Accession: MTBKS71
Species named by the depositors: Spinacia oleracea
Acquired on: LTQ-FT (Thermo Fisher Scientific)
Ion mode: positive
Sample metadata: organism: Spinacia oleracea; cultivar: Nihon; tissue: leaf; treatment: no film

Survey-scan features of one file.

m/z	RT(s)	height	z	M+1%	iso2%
633.717	1058	1.4e5	-	-	-
633.316	1058	1.1e5	1	24	-
633.918	1058	9.0e4	-	-	-
634.118	1058	5.0e4	-	-	-
811.920	1065	3.1e4	-	-	-
627.157	1072	3.0e4	1	28	-
1095.478	1074	2.9e4	-	-	-
791.545	1079	3.5e4	-	-	-
657.167	1083	2.6e5	1	30	5
1118.726	1090	3.0e4	1	80	-
695.949	1092	4.1e4	-	-	-
695.750	1092	3.7e4	-	-	-
833.237	1096	1.0e5	1	40	10
340.829	1112	3.2e5	3	47	-
331.486	1112	1.4e5	3	40	-
235.181	1113	1.2e5	-	-	-
510.740	1113	4.9e4	2	44	-
408.180	1117	1.4e5	1	18	-
965.280	1117	3.8e4	1	40	-
607.203	1117	3.1e4	-	-	-
789.831	1122	3.9e4	-	-	-
552.891	1122	3.9e4	-	-	-
1048.389	1123	1.8e6	3	198	-
524.526	1123	1.7e5	-	-	-
524.359	1123	1.6e5	3	64	-
349.696	1123	6.3e4	-	-	-
349.585	1123	5.9e4	-	-	-
524.191	1123	5.4e4	-	-	-
699.860	1123	5.4e4	2	74	-
699.610	1123	4.8e4	2	112	-
786.793	1123	4.0e4	2	77	-
524.540	1123	4.0e4	-	-	-
524.374	1123	3.7e4	-	-	-
524.859	1123	3.7e4	-	-	-
349.474	1123	3.5e4	3	68	-
349.581	1123	2.9e4	-	-	-
1157.090	1125	1.3e5	3	164	-
691.089	1125	5.0e4	-	-	-
614.302	1125	4.8e4	-	-	-
552.876	1125	4.1e4	-	-	-
425.291	1125	2.9e4	-	-	-
1087.063	1129	3.8e4	3	104	-
634.944	1129	3.2e4	-	-	-
344.135	1129	2.9e4	-	-	-
408.180	1132	1.0e5	1	15	4
819.221	1134	8.5e4	1	39	10
1029.380	1138	4.8e4	3	212	-
1118.727	1145	3.3e4	-	-	-
697.877	1152	2.9e4	2	50	-
614.269	1154	3.2e4	-	-	-
691.047	1154	3.1e4	-	-	-
1043.057	1155	9.9e5	3	166	-
521.692	1155	6.7e4	3	56	-
521.860	1155	6.6e4	-	-	-
614.253	1155	3.9e4	-	-	-
347.808	1155	3.7e4	-	-	-
552.830	1155	3.4e4	-	-	-
789.748	1155	3.2e4	-	-	-
521.525	1155	3.0e4	-	-	-
235.181	1157	9.6e4	-	-	-
1177.443	1157	5.0e4	3	109	-
565.250	1157	3.7e4	-	-	-
1178.446	1157	2.9e4	-	-	-
691.060	1159	3.2e4	-	-	-
420.187	1161	2.9e4	-	-	-
1127.312	1163	2.3e5	1	57	20
1081.399	1163	3.2e4	3	133	-
374.145	1165	3.1e4	-	-	-
235.181	1170	1.4e5	-	-	-
458.166	1170	4.1e4	1	20	-
811.419	1172	8.3e4	-	-	-
1118.727	1174	3.7e4	-	-	-
1001.375	1181	1.5e5	3	171	-
759.200	1181	1.1e5	1	30	-
469.192	1181	8.0e4	1	21	-
1019.382	1185	1.2e5	3	180	-
357.119	1185	3.1e4	-	-	-
235.181	1187	1.2e5	-	-	-
789.208	1191	8.2e6	1	26	6
394.604	1191	3.0e5	2	27	-
263.076	1191	1.8e5	-	-	-
394.611	1191	9.7e4	-	-	-
963.362	1191	8.0e4	3	102	-
657.169	1191	6.1e4	1	32	-
263.411	1191	3.4e4	-	-	-
263.070	1191	3.1e4	-	-	-
982.368	1193	5.3e5	3	164	-
1245.104	1193	1.0e5	3	177	-
1473.052	1193	5.8e4	2	145	-
491.348	1193	3.4e4	-	-	-
263.073	1193	3.2e4	3	50	-
691.058	1194	3.7e4	-	-	-
614.277	1194	3.3e4	-	-	-
585.289	1196	1.4e5	-	-	-
585.038	1196	1.2e5	2	64	-
981.704	1196	6.3e4	3	102	-
614.297	1196	3.9e4	-	-	-
780.050	1196	3.8e4	-	-	-
585.790	1196	3.7e4	-	-	-
552.868	1196	3.1e4	-	-	-
